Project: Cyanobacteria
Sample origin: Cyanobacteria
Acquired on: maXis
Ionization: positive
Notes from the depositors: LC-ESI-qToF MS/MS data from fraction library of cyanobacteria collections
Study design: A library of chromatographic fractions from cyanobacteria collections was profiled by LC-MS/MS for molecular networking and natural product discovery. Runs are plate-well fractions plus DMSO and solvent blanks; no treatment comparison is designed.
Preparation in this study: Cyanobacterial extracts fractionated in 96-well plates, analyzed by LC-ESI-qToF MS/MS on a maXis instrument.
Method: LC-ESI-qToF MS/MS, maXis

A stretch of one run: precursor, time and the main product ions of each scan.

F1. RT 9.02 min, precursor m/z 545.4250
<peaks>
162.9480:999
131.0881:809
341.0716:809
296.1858:775
542.5215:775
181.0416:758
320.2202:758
543.4251:758
263.1432:706
295.2910:706
163.1106:689
343.9226:689
543.6812:689
148.9843:672
356.8390:638
543.3922:638
415.2420:620
277.1780:448
</peaks>

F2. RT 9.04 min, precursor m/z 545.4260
<peaks>
107.9624:999
409.3542:981
445.3406:962
190.1740:926
280.1908:890
493.3434:872
542.3983:872
293.1747:854
352.2149:854
477.0912:817
362.9223:799
484.3528:799
199.1318:745
237.1500:727
483.2802:727
349.1697:690
461.0985:690
540.4890:690
242.9195:672
436.2310:672
460.4106:672
528.4243:672
</peaks>

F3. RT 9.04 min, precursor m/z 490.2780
<peaks>
169.1082:999
459.7831:782
216.9176:732
242.2840:616
294.8846:616
158.9586:583
222.9717:583
</peaks>

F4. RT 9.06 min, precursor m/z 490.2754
<peaks>
220.9407:999
373.2557:762
487.2795:671
242.2688:644
229.7997:631
379.3121:631
421.7905:631
308.1802:605
467.1664:605
240.1605:591
401.3003:591
430.9224:565
353.0525:539
383.2193:539
459.0327:539
260.0085:526
409.0969:526
439.0545:526
162.9026:513
415.7380:513
475.3022:513
305.2034:500
</peaks>

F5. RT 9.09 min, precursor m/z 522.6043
<peaks>
505.4131:999
504.3979:721
328.9235:201
179.1497:198
131.0883:191
507.4263:191
333.9020:171
335.2855:161
414.3875:161
266.1291:158
289.2383:158
235.1376:154
449.2894:154
144.8952:151
263.1696:151
292.2350:151
293.2839:151
311.1783:151
460.5433:151
164.1013:148
123.0879:144
483.3155:144
</peaks>

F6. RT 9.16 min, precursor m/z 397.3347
<peaks>
173.0943:999
284.0087:867
377.8264:792
133.0992:773
285.9642:773
364.3117:716
284.2972:698
314.1876:679
354.1940:679
292.2555:660
313.1582:660
366.6747:660
</peaks>

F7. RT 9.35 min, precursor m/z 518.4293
<peaks>
226.9542:999
221.0663:929
515.4109:788
353.2842:732
247.1694:648
515.3491:633
119.0843:577
251.0207:577
158.9561:563
276.0865:535
381.2949:535
504.4041:535
235.1254:521
516.4960:507
200.9504:493
293.8705:493
</peaks>

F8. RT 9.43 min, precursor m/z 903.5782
<peaks>
520.2432:999
606.2877:589
460.2245:335
519.2370:300
226.9516:289
593.2591:228
461.2241:223
607.2864:169
459.2149:162
886.5575:162
548.2713:158
505.2207:151
493.2543:149
534.2670:149
521.2504:147
158.9614:145
492.2492:140
635.2953:140
362.9307:138
199.2333:136
488.2224:136
533.2571:136
</peaks>

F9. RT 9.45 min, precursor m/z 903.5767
<peaks>
520.2413:999
606.2827:852
460.2290:665
521.2481:586
519.2333:582
593.2788:458
547.2791:417
533.2606:409
607.2879:398
886.5525:360
492.2508:357
549.2745:357
505.2224:342
493.2550:315
515.2404:304
546.2631:300
461.2308:297
459.2111:259
516.2446:255
635.2876:252
522.2554:229
505.3260:225
</peaks>

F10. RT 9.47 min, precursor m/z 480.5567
<peaks>
439.1263:999
478.2399:951
211.1088:698
441.1192:674
111.0722:626
303.1550:626
242.2809:578
301.9121:578
285.2777:566
478.3049:542
236.2038:518
285.0290:506
373.2207:506
308.2043:493
389.0661:493
205.1165:469
288.9268:469
320.3025:457
261.1423:445
222.2293:433
123.1143:421
478.5352:373
</peaks>

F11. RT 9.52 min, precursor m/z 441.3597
<peaks>
441.3538:999
438.3965:113
279.1885:80
232.1709:63
241.1388:59
184.8916:58
304.7474:56
439.5162:53
335.2412:51
236.8893:50
241.1913:49
251.1749:49
363.1457:49
149.1301:48
427.3520:47
439.3181:47
288.9152:46
395.8595:46
259.1934:45
352.6629:45
123.1340:43
438.4963:43
</peaks>

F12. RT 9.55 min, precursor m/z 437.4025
<peaks>
371.1548:999
435.3806:669
435.3145:582
422.3995:543
301.1773:485
127.0925:417
252.8815:417
434.2007:417
304.1992:398
277.2733:388
301.2141:388
434.3840:388
195.1273:379
416.7204:379
347.0012:369
291.1845:349
359.2915:349
372.8885:349
409.4107:349
182.2276:340
435.2781:320
320.8600:243
</peaks>

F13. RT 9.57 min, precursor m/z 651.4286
<peaks>
651.4199:999
226.9496:80
649.4517:72
274.2128:55
447.9062:55
588.8060:55
235.1299:49
437.3977:48
162.0868:44
637.7768:43
255.9232:42
338.2335:42
362.9211:40
370.1805:40
369.1758:37
451.3935:37
383.1456:36
525.2319:35
540.7307:35
354.1606:34
379.9169:34
588.4631:34
</peaks>

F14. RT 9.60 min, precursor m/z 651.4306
<peaks>
370.1831:999
274.2119:741
304.2240:459
369.1761:272
371.1852:261
162.0903:242
275.2126:223
305.2303:209
290.2047:187
447.9086:185
338.1601:171
648.5498:160
162.1389:155
249.1530:149
648.5022:149
188.1075:147
199.1233:144
631.4372:144
610.9120:141
176.1083:139
110.1053:136
362.9266:136
</peaks>

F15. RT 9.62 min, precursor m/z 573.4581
<peaks>
494.2636:999
235.1384:879
537.7206:879
395.6859:861
571.4453:861
540.3227:809
407.3996:792
562.2015:792
529.1385:775
570.3259:775
264.2687:758
336.2666:758
337.1468:758
365.1479:740
430.1664:740
552.4660:740
571.0803:740
543.3342:723
242.9445:689
262.2340:689
372.1642:689
372.8903:689
</peaks>

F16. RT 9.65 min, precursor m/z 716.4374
<peaks>
393.2113:999
432.2179:943
469.0912:832
466.5373:805
279.1923:707
407.0060:666
427.3021:666
460.2199:666
633.8212:666
364.8893:624
529.4270:611
642.4188:611
425.2227:569
371.2548:555
710.0993:555
714.3494:555
434.2167:541
477.2483:541
480.5496:527
607.3452:527
698.4329:513
668.4872:500
</peaks>

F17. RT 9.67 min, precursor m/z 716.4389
<peaks>
686.9515:999
427.3551:559
279.1188:477
226.9500:449
461.2221:440
158.9712:431
166.0856:431
478.4657:431
375.1995:422
433.2054:422
583.8680:422
239.0448:412
447.3545:385
647.4829:385
242.9380:376
578.4568:376
270.1146:367
393.3017:367
227.9655:357
294.2387:357
315.0414:348
520.4383:348
</peaks>

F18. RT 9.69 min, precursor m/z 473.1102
<peaks>
471.1042:999
172.1146:203
116.0523:97
471.3299:57
128.1451:34
288.0358:28
286.0334:26
173.1138:24
111.1204:20
454.4283:20
</peaks>

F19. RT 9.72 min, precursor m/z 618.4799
<peaks>
609.4148:999
551.3430:908
435.2047:872
252.8687:854
419.2349:836
191.1386:817
134.0675:800
223.0965:800
320.1743:800
144.0720:781
193.2273:781
349.1956:781
120.0440:763
420.3768:763
261.9953:745
278.2517:745
305.1772:745
434.3227:745
585.3715:745
353.2353:727
598.3431:727
279.1987:709
</peaks>

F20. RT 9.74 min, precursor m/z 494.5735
<peaks>
492.5481:999
226.9491:381
135.0488:372
147.1245:283
270.3157:283
238.0704:270
267.0843:242
492.4706:242
288.9257:228
372.3522:223
488.7387:218
492.2917:218
135.9222:214
182.0905:214
239.1527:214
275.8862:204
291.1063:200
492.3839:200
380.1082:195
417.3950:195
490.1037:195
360.9230:191
</peaks>

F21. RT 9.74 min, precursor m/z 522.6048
<peaks>
184.8900:999
520.5779:696
369.2171:500
168.9840:482
270.3132:455
271.3396:419
127.1306:401
249.1886:401
320.8569:393
484.3460:384
185.8809:366
272.3208:339
467.4070:321
489.3197:312
271.3142:303
</peaks>

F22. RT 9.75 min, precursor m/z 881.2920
<peaks>
473.1022:999
471.1036:781
474.1056:278
475.0993:219
172.1125:189
467.4088:183
472.1042:180
226.9491:169
476.0898:86
473.2168:80
395.1514:75
288.0329:71
468.4080:69
284.1694:54
329.2446:54
732.1137:54
157.1020:53
227.9507:53
174.1248:51
173.1282:48
184.8864:48
286.0350:47
</peaks>

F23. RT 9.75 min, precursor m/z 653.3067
<peaks>
653.2975:999
651.4189:398
536.2825:270
549.2820:204
509.2881:174
566.2899:140
493.2167:139
551.2490:135
552.2766:132
507.2717:119
650.4490:110
451.2319:108
476.2091:107
580.2650:105
370.1882:103
553.2701:96
226.9570:94
284.3003:89
503.2346:89
651.4858:87
467.2391:85
551.3197:85
</peaks>

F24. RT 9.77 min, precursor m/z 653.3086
<peaks>
651.4205:999
566.2834:520
621.4238:439
450.2815:419
549.2908:383
503.2411:368
567.2886:338
575.2637:313
465.2331:298
451.2130:288
552.2725:278
507.2797:262
466.2363:252
593.2682:252
635.2961:252
522.3101:247
274.2220:242
568.2849:237
636.4380:237
370.1779:232
250.1379:227
609.2961:227
</peaks>

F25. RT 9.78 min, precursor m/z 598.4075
<peaks>
467.4111:999
551.3572:492
521.3507:467
287.1933:450
323.2690:442
595.9200:442
150.0868:434
160.0795:426
421.2499:385
98.0585:377
596.3334:360
475.2531:352
482.4265:352
147.0784:328
338.2359:328
166.1239:319
181.1222:319
560.4568:319
562.0162:319
482.7762:311
580.4628:311
531.4703:303
</peaks>

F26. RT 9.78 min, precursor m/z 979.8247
<peaks>
467.4052:999
532.4286:298
535.3937:279
468.4061:256
536.3943:89
533.4369:83
467.3094:80
537.0784:65
636.1770:63
532.2874:62
260.8750:59
709.1327:56
471.1140:55
535.4606:55
553.3301:55
636.2824:53
177.1632:52
443.2881:52
413.2771:51
467.5309:51
469.3962:51
484.2862:51
</peaks>

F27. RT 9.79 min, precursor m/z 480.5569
<peaks>
411.3529:999
412.3609:942
299.1406:867
439.8080:848
270.3103:810
304.1496:772
476.1035:754
439.1279:716
440.1336:716
407.3862:697
417.3084:697
478.5388:697
274.1756:659
351.8330:659
477.3725:659
478.2296:659
242.2766:584
</peaks>

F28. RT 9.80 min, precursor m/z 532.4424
<peaks>
467.4019:999
468.4030:170
529.3685:112
296.3245:90
516.4384:72
167.0974:61
158.9631:60
109.1005:58
529.4062:55
137.0589:54
530.4791:52
322.2388:51
518.4366:50
317.2420:48
442.3747:48
516.4717:47
529.5947:47
253.1181:46
518.4729:46
453.7922:45
90.9773:44
219.0446:41
</peaks>

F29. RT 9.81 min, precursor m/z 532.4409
<peaks>
467.4059:999
468.4115:175
483.3703:90
226.9484:88
530.3891:88
529.4082:80
264.2682:76
497.7784:73
184.9918:68
219.1070:62
360.2954:62
265.1620:61
302.1438:61
310.2202:58
489.2491:58
260.2360:56
474.0916:56
499.5028:56
517.4277:56
529.3578:56
442.4385:53
256.9553:50
</peaks>

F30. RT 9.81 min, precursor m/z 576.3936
<peaks>
573.4444:999
574.4567:952
442.8666:765
476.3685:523
226.9460:507
474.3610:460
556.4690:453
273.2378:351
574.3044:351
177.0072:328
524.2914:328
573.6845:328
264.2618:320
322.2003:320
537.4760:320
541.4887:320
565.8976:320
280.1973:312
540.3638:304
556.4299:304
398.8951:297
557.4633:297
</peaks>

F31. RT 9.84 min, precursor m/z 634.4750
<peaks>
430.9108:999
362.9256:771
632.4457:612
319.1894:593
518.3388:479
631.4408:429
226.9507:415
391.2837:397
358.2585:351
405.3207:338
434.3179:315
467.4095:283
632.4771:283
460.3000:274
617.4946:274
322.2149:251
206.1669:246
225.0720:246
313.2039:233
343.3071:233
353.1944:233
498.8976:233
</peaks>

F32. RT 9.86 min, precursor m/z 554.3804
<peaks>
552.3869:999
551.8931:837
124.1259:580
233.1340:552
417.3675:552
417.2333:523
536.3942:504
195.1249:485
543.8796:485
310.7155:457
188.0968:447
358.2667:447
551.4813:447
236.1279:437
342.3311:428
552.4413:428
518.3577:419
299.1662:409
250.2523:381
165.0898:371
259.2038:371
236.0943:362
</peaks>

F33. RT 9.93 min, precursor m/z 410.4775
<peaks>
372.1681:999
361.3354:738
240.2683:652
174.0513:637
286.3041:637
371.1572:623
270.3059:608
344.1964:608
243.9351:593
341.4215:593
334.8409:579
243.2889:565
376.3652:565
393.2744:536
122.9444:521
173.1127:521
226.2531:507
266.1744:507
</peaks>

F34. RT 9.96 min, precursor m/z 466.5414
<peaks>
466.5347:999
242.2821:14
270.3236:9
214.2555:8
367.3197:8
354.2469:7
461.0310:6
179.0126:6
329.2458:6
332.8268:6
342.0218:6
270.2560:6
449.0834:5
100.9356:5
</peaks>

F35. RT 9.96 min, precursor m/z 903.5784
<peaks>
520.2467:999
606.2840:526
460.2261:327
492.2535:271
519.2379:265
886.5559:227
607.2903:193
635.2819:165
493.2496:147
575.2706:144
505.2244:143
548.2728:136
533.2516:135
521.2568:133
226.9543:126
593.2736:116
459.2185:105
703.3478:105
885.5535:99
887.5670:95
704.3554:95
608.2905:90
</peaks>

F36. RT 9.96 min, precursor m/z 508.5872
<peaks>
257.3038:999
255.2391:773
471.1029:749
373.2316:702
306.9065:642
96.0900:618
270.3197:571
105.0663:547
166.0861:523
243.1248:523
249.0949:523
492.5589:523
358.2553:511
506.5764:500
271.3205:488
123.0417:476
473.8921:476
148.0679:464
389.2986:464
458.4065:464
470.9647:464
493.5488:464
</peaks>

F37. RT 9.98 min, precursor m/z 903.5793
<peaks>
520.2454:999
606.2816:682
492.2501:490
460.2227:369
521.2462:337
607.2852:325
519.2362:323
593.2742:235
505.2182:194
887.5704:159
548.2805:152
886.5601:138
703.3589:136
575.2661:132
547.2782:128
461.2271:127
533.2550:122
522.2568:120
549.2830:117
635.2885:108
636.2939:100
493.2523:95
</peaks>

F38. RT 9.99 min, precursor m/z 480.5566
<peaks>
480.5509:999
279.1909:162
280.1968:58
242.2768:36
94.9578:32
211.2480:31
440.1689:30
256.3090:29
367.3134:29
285.3320:28
431.2945:28
209.1530:27
420.2429:27
136.1174:25
168.1418:25
440.3492:24
478.5163:22
478.4038:20
458.2702:17
</peaks>

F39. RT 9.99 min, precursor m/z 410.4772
<peaks>
410.4722:999
323.8214:54
172.1164:53
242.2818:47
193.9283:45
287.1740:44
323.3202:40
128.1044:39
338.1273:39
308.2223:38
225.1858:37
211.1467:36
214.2493:36
341.2296:34
388.1525:34
324.2253:34
323.2301:25
</peaks>

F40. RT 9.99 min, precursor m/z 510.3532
<peaks>
508.5789:999
471.1049:77
508.6706:66
499.8642:55
372.8907:53
254.2415:51
508.3146:49
240.1514:48
474.2703:47
455.2029:45
276.1545:43
320.8554:42
135.0582:41
465.3186:41
444.3589:39
508.4248:39
236.2440:38
499.3412:38
382.3005:36
116.0716:36
240.2717:36
284.3276:36
</peaks>

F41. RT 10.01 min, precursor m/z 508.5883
<peaks>
508.5810:999
505.4230:126
270.3179:121
438.3950:105
492.5485:95
493.5473:91
232.1320:79
294.1437:76
506.5559:74
408.3486:73
314.2335:70
437.4053:68
270.2858:63
306.9063:63
493.5031:61
137.0874:60
489.4040:58
488.4358:57
505.5585:57
471.0980:49
</peaks>

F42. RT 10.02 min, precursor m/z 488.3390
<peaks>
477.3440:999
486.3504:652
486.4615:551
486.5042:517
351.2075:398
456.4182:390
177.1134:381
243.9291:381
351.6888:356
181.0153:330
353.1685:330
440.2941:330
226.9693:322
380.7881:313
362.9303:296
485.3315:271
486.3905:254
</peaks>

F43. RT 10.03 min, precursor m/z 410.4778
<peaks>
364.3120:999
402.3139:999
126.0491:864
371.1613:845
372.1723:826
151.8505:788
171.0396:768
217.2028:768
353.3968:749
391.3629:730
251.2354:691
345.8124:691
179.1031:672
268.3059:672
</peaks>

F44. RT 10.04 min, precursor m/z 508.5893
<peaks>
437.3983:999
471.1125:747
438.4004:708
506.5552:562
506.3701:524
453.7785:485
278.9897:475
285.3051:475
222.1792:437
377.0300:437
373.2097:427
166.0911:417
242.2782:417
201.1284:398
226.9499:398
256.2639:388
265.9280:388
270.3100:388
489.3513:388
493.4548:388
262.1762:378
420.8347:378
</peaks>

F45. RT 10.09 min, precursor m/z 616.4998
<peaks>
320.2897:999
321.2944:164
616.4930:113
262.2436:79
333.0646:75
139.0589:71
322.3006:70
577.2876:67
320.3424:63
584.8705:61
466.5281:59
227.9447:58
236.1152:58
601.4438:58
308.2219:56
379.1969:56
390.3117:56
582.8122:54
315.0469:52
158.9586:51
226.9495:51
419.3207:51
</peaks>

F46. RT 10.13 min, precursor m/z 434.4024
<peaks>
434.3964:999
320.8630:77
226.9519:54
320.2898:49
184.8892:41
388.8512:41
431.7870:41
135.0503:39
227.9549:35
321.8655:33
432.2669:33
252.8753:30
387.0009:30
432.7636:30
289.2355:29
222.0726:29
432.3787:29
303.0934:28
386.3199:28
208.2035:27
367.3214:27
243.0970:26
</peaks>

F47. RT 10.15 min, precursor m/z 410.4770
<peaks>
394.4030:999
395.4019:920
377.3681:885
408.4125:482
184.8918:421
159.1167:412
408.3410:377
327.6971:351
395.3691:351
158.0990:342
371.1587:342
408.4728:333
359.3593:324
404.0398:324
215.1069:315
</peaks>

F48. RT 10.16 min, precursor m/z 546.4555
<peaks>
546.4481:999
532.4731:108
477.4044:93
105.0682:84
250.2592:81
512.3381:76
427.4377:72
515.7226:72
544.5800:70
336.4124:69
475.3539:69
510.8390:69
532.5640:69
543.3989:69
479.1978:67
540.2901:67
190.8966:64
278.2850:64
362.9148:62
514.4726:58
476.3907:57
544.3873:52
</peaks>

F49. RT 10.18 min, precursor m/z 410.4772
<peaks>
368.2075:999
331.1935:827
323.3262:724
326.8036:724
116.0519:706
221.0762:689
299.3062:672
187.2181:654
188.0988:603
254.2406:603
371.1578:534
394.4031:517
</peaks>

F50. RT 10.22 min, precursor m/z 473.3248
<peaks>
417.2546:999
471.1036:877
305.1268:839
361.1942:783
418.2569:478
250.0715:343
249.0632:295
172.1144:271
362.1928:243
471.3308:243
306.1296:151
116.0533:149
386.2099:119
260.3039:104
289.0186:99
244.9810:97
419.2438:97
173.0408:95
226.9484:90
268.0289:90
268.9290:90
454.8548:90
</peaks>

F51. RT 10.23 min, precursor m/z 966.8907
<peaks>
494.5644:999
495.2984:566
495.5670:269
496.3020:265
496.5705:60
495.4392:51
497.3059:47
226.9453:39
474.3293:26
493.5342:25
493.5634:22
</peaks>

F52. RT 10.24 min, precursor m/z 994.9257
<peaks>
522.5959:999
523.5980:507
524.6002:127
226.9486:94
495.2853:32
518.3786:28
518.4918:28
541.2211:27
912.6010:27
504.8562:25
258.9537:24
518.2621:24
519.3848:24
567.9269:24
863.2952:23
383.2156:23
390.8472:23
726.1437:23
826.6048:23
518.5663:22
900.8300:22
472.3693:22
</peaks>

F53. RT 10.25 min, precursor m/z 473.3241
<peaks>
305.1278:999
249.0653:654
417.2531:645
471.0978:476
361.1889:467
418.2534:355
362.1932:193
172.1116:161
116.0478:125
350.3164:115
286.0364:104
306.1325:99
133.0991:94
365.0491:90
348.3485:83
132.9841:80
471.3310:80
471.5647:80
248.8182:78
399.0903:78
173.1142:74
373.3479:71
</peaks>

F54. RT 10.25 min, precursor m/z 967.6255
<peaks>
494.5651:999
495.2974:437
495.5661:340
496.3019:148
496.5721:74
492.5383:45
493.3835:44
498.9164:41
497.4453:41
497.3005:35
495.4372:34
493.5463:33
767.8693:27
369.2021:26
420.8907:26
497.5747:26
166.0448:25
477.3568:25
493.4631:25
496.7537:25
375.1268:24
494.7329:24
</peaks>

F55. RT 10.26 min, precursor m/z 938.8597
<peaks>
466.5323:999
467.5368:477
226.9530:119
467.4009:83
468.5410:60
362.9207:57
634.8590:47
495.2933:46
219.0896:44
524.8300:43
472.3473:43
496.3146:43
329.2380:40
467.3083:40
444.8622:39
561.0984:39
800.7438:38
277.1815:37
482.7556:36
149.1304:35
872.2830:35
513.2805:35
</peaks>

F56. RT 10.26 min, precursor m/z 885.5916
<peaks>
495.2956:999
494.5652:382
496.3050:330
413.2682:268
410.4731:222
495.5702:183
497.3066:127
226.9499:94
301.1693:91
329.2447:86
591.2639:85
158.9653:79
348.6978:76
501.3468:76
242.9228:72
881.6199:70
446.9006:69
498.5786:69
473.3211:67
495.3839:64
850.3548:64
277.8271:61
</peaks>

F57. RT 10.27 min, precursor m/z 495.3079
<peaks>
226.9508:999
492.5452:873
270.3136:712
158.9604:597
362.9307:563
242.2830:465
493.2571:396
493.5490:339
271.1232:316
493.4031:316
430.9112:293
173.1308:276
417.7325:276
318.7797:253
403.3719:253
99.1060:247
277.7772:247
258.0861:235
400.1324:235
156.9834:230
488.1712:230
113.1268:224
</peaks>

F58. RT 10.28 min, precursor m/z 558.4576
<peaks>
554.8713:999
542.5190:903
555.3635:684
540.4332:671
438.0786:657
526.5820:657
505.6875:630
200.9560:616
319.1530:603
320.2028:603
522.4884:589
282.3304:575
352.3942:575
541.4378:575
555.4399:575
262.2145:561
514.4125:548
241.0772:520
254.8794:520
537.4651:520
543.4801:520
372.3407:506
</peaks>

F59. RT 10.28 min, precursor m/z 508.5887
<peaks>
506.5696:999
492.5367:841
270.3209:433
457.4174:416
226.9451:408
437.4165:358
506.4935:358
259.7611:341
172.1213:333
242.2902:333
306.8867:333
340.7339:333
280.2574:325
443.0040:316
167.0336:308
167.0825:308
238.0612:300
371.8684:300
440.1474:300
374.9222:291
371.1706:233
</peaks>

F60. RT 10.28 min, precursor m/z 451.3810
<peaks>
413.2631:999
382.2970:421
357.3021:307
433.3672:307
208.1693:293
188.9053:285
260.0370:285
381.3004:278
208.2038:271
439.0290:257
449.3907:257
385.1689:236
414.2660:178
</peaks>

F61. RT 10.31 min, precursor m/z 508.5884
<peaks>
226.9489:999
306.8944:810
281.8159:756
149.0721:716
158.9687:689
445.7358:689
298.3505:662
250.2526:621
490.5405:594
506.5620:594
154.1277:581
428.2491:581
442.1209:581
465.1595:554
505.5073:540
493.5118:527
130.0445:513
469.0439:513
233.1367:500
438.4041:500
163.0170:486
436.2272:486
</peaks>

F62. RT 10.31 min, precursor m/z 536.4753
<peaks>
518.4540:999
495.2959:974
262.2516:632
519.4603:534
263.2556:309
496.2992:258
456.4238:174
500.4427:147
486.4186:139
501.4509:89
497.3022:80
251.2649:77
468.4177:73
196.2105:71
488.4396:70
533.8373:69
150.0872:67
226.9543:67
151.1449:64
114.0858:63
240.2637:63
359.2577:63
</peaks>

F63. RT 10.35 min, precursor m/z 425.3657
<peaks>
360.3205:999
393.3689:772
111.0826:715
214.2581:488
242.2808:477
288.9436:465
346.2602:443
407.3551:443
423.2766:443
251.1719:431
296.3286:431
325.3232:431
271.1985:420
384.2130:420
358.1452:409
324.3279:295
</peaks>
